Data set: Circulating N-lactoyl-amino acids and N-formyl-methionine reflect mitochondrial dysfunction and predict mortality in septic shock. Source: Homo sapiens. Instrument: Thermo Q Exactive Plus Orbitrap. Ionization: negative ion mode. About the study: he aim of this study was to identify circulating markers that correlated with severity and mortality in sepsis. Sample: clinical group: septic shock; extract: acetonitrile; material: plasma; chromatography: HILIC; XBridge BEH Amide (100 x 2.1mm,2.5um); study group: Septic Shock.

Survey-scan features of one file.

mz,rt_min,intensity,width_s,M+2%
545.973,6.26,3.7e5,6,-
903.507,6.26,3.4e5,8,-
97.027,6.26,2.8e5,6,-
932.025,6.26,2.7e5,5,-
967.967,6.26,2.5e5,6,-
553.014,6.26,2.1e5,34,-
140.999,6.28,6.6e5,15,-
368.977,6.28,5.0e5,18,-
141.044,6.28,2.9e5,15,-
590.968,6.28,2.1e5,5,-
101.011,6.28,1.3e5,20,-
745.050,6.30,6.4e5,3,-
769.012,6.30,4.3e5,3,-
687.009,6.30,3.6e5,5,-
90.019,6.30,1.1e5,171,-
118.051,6.32,7.0e5,3,-
76.970,6.32,6.7e5,3,-
113.024,6.32,5.8e5,5,-
621.037,6.32,5.1e5,3,-
71.014,6.32,4.9e5,5,-
143.035,6.32,3.2e5,3,-
74.024,6.32,2.7e5,6,-
335.536,6.32,2.5e5,3,-
539.033,6.32,2.5e5,6,-
703.040,6.32,2.5e5,5,-
113.036,6.32,1.9e5,13,-
253.032,6.32,1.6e5,5,-
115.040,6.32,1.6e5,25,-
212.065,6.32,1.6e5,5,-
123.048,6.32,1.3e5,13,-
76.032,6.32,7.8e4,13,-
627.113,6.34,7.7e5,6,36
671.077,6.34,7.3e5,5,31
693.059,6.34,7.0e5,5,38
132.030,6.34,3.8e5,16,-
147.030,6.34,2.9e5,13,-
457.031,6.34,2.5e5,5,-
351.009,6.34,2.5e5,6,-
121.044,6.34,2.0e5,4,-
733.052,6.34,1.9e5,5,-
